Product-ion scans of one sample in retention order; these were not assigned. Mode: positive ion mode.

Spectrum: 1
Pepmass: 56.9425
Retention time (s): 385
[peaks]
56.9423 100, 43.0180 6, 42.0340 4,
41.0264 2

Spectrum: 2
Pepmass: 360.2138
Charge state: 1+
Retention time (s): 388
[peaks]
201.1213 100, 178.0871 39, 239.8125 35,
331.1913 34, 177.0866 25, 214.9145 24,
317.0060 24, 152.0669 19, 294.8032 18,
119.9887 17

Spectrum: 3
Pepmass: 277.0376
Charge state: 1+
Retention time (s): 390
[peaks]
233.0482 100, 187.0419 30, 161.0252 24,
205.0520 21, 228.9266 13, 118.0259 12,
92.9990 11, 129.1023 11, 108.9950 11,
215.0371 10

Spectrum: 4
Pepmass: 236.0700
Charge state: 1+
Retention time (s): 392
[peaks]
180.0788 100, 208.0715 14, 172.9125 12,
192.9415 11, 194.0264 10, 149.0025 10,
218.9350 8, 156.9182 7, 191.8315 4,
134.9878 4

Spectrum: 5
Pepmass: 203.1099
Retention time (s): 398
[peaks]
128.8713 100, 56.9432 30, 100.1097 29,
113.0413 26, 147.1140 20, 113.8689 20,
67.9349 18, 159.0801 18, 158.9095 15,
175.0431 12

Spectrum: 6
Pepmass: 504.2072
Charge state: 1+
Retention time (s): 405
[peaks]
197.0801 100, 293.1379 33, 394.6740 26,
198.0870 12, 425.1342 10, 327.9554 10,
194.0921 8, 282.0481 8, 458.8329 7,
281.0429 7

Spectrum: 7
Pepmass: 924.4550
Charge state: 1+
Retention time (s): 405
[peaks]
924.4520 100, 906.4420 34, 907.4435 13,
918.8016 6, 915.3310 5, 821.6721 4,
869.6795 4, 916.9585 3, 839.1069 3,
894.4441 3

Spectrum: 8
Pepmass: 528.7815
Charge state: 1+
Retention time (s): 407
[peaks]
86.0966 100, 132.1018 42, 245.1860 8,
87.0996 7, 251.1472 5, 110.0711 5,
437.2291 4, 201.1234 4, 159.0898 4

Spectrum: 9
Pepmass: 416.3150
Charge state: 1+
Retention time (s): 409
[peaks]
416.3132 100, 304.0471 48, 83.0485 36,
114.0597 30, 319.0497 26, 45.0332 25,
205.1209 25, 113.0575 24, 206.0056 21,
359.0251 20

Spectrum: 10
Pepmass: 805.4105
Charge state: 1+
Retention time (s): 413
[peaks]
805.4116 100, 797.7711 56, 531.2686 46,
774.2811 45, 609.9312 37, 748.7687 37,
744.3439 33, 793.3198 31, 186.0482 31,
90.9769 29

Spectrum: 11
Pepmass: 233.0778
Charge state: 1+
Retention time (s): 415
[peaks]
128.8727 100, 168.8665 57, 156.8598 35,
67.9338 34, 167.8549 31, 149.0943 30,
173.0936 27, 175.1107 25, 169.0592 16,
57.0675 13

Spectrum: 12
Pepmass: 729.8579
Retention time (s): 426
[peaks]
729.8546 100, 662.2753 9, 580.2690 8,
711.3757 7, 434.1975 5, 247.1093 5,
514.2636 4, 412.2410 4, 474.0413 4,
679.8062 4

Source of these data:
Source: Homo sapiens
Instrument: 6545 Q-TOF LC/MS
Method: reversed-phase LC
Dose: 5 uL injection
Dataset: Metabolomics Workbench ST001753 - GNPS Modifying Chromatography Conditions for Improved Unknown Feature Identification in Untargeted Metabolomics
